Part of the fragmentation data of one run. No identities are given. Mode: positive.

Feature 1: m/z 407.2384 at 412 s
high [33-100%]: m/z 184.073, 264.273, 407.240
mid [8-33%]: m/z 82.068, 83.087, 127.116, 149.026, 184.042, 185.076, 262.218, 351.276, 387.021, 405.263, 405.298

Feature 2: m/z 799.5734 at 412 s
high [33-100%]: m/z 184.073, 355.262
mid [8-33%]: m/z 185.077, 356.265
low [0-8%]: m/z 86.098, 104.107, 125.000, 264.266, 284.002, 373.276, 538.525, 560.505, 709.527, 739.549

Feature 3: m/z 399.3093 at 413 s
high [33-100%]: m/z 399.309
mid [8-33%]: m/z 184.074, 264.273, 298.274
low [0-8%]: m/z 84.080, 115.963, 125.001, 132.995, 166.059, 212.104, 241.034, 255.120, 309.161, 379.313

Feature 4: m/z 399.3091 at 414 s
high [33-100%]: m/z 399.308
mid [8-33%]: m/z 90.978, 126.058, 173.971, 184.072, 185.993, 264.266, 264.911, 275.090, 288.018, 298.275, 299.277, 309.069, 323.193

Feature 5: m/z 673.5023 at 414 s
high [33-100%]: m/z 184.075, 319.225, 673.501
mid [8-33%]: m/z 279.230, 383.314, 445.287, 536.504, 558.432, 559.478, 585.447, 586.452, 587.462, 671.375
low [0-8%]: m/z 553.619

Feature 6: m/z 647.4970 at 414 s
high [33-100%]: m/z 647.495
mid [8-33%]: m/z 266.180, 311.289, 312.301, 335.200, 341.248, 377.291, 382.335
low [0-8%]: m/z 249.064, 274.288, 291.206, 376.304, 401.346, 509.454

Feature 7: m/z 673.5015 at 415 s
high [33-100%]: m/z 319.223, 673.497
mid [8-33%]: m/z 123.116, 174.975, 184.072, 291.202, 320.229, 585.442, 586.461, 587.457, 606.538, 671.376, 671.450
low [0-8%]: m/z 105.071

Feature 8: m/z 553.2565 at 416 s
high [33-100%]: m/z 553.258
mid [8-33%]: m/z 419.181, 550.635, 551.632
low [0-8%]: m/z 79.056, 83.087, 102.038, 200.242, 264.283, 267.002, 298.351, 311.292, 355.107, 550.193

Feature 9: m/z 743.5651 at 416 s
high [33-100%]: m/z 743.564
mid [8-33%]: m/z 184.073
low [0-8%]: m/z 380.162, 438.775, 458.468, 558.498, 559.480, 560.484, 605.549, 606.536, 682.484, 683.482, 684.482, 741.566

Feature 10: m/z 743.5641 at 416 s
high [33-100%]: m/z 743.565
low [0-8%]: m/z 145.122, 184.072, 185.075, 247.251, 355.287, 489.272, 558.488, 559.492, 605.552, 682.487, 683.475, 739.669, 741.549

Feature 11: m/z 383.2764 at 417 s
high [33-100%]: m/z 383.277
mid [8-33%]: m/z 172.007, 174.840, 184.074, 246.870, 323.191
low [0-8%]: m/z 149.011, 158.104, 169.034, 184.990, 186.889, 269.177, 323.150, 340.201

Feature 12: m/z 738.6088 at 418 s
high [33-100%]: m/z 184.074
mid [8-33%]: m/z 185.076, 558.476, 682.468
low [0-8%]: m/z 104.110, 124.998, 145.121, 186.084, 417.804, 683.333, 683.486, 735.485, 735.535, 736.515

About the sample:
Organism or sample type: Bacteroides ovatus
Acquired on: maXis
Method: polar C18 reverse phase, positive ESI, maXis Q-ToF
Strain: Bacteroides ovatus 3_8_47FAA
Time: 72 h anaerobic incubation
Medium: fecal culture medium with bile salts
Extract: methanol
Material: bacterial culture
Data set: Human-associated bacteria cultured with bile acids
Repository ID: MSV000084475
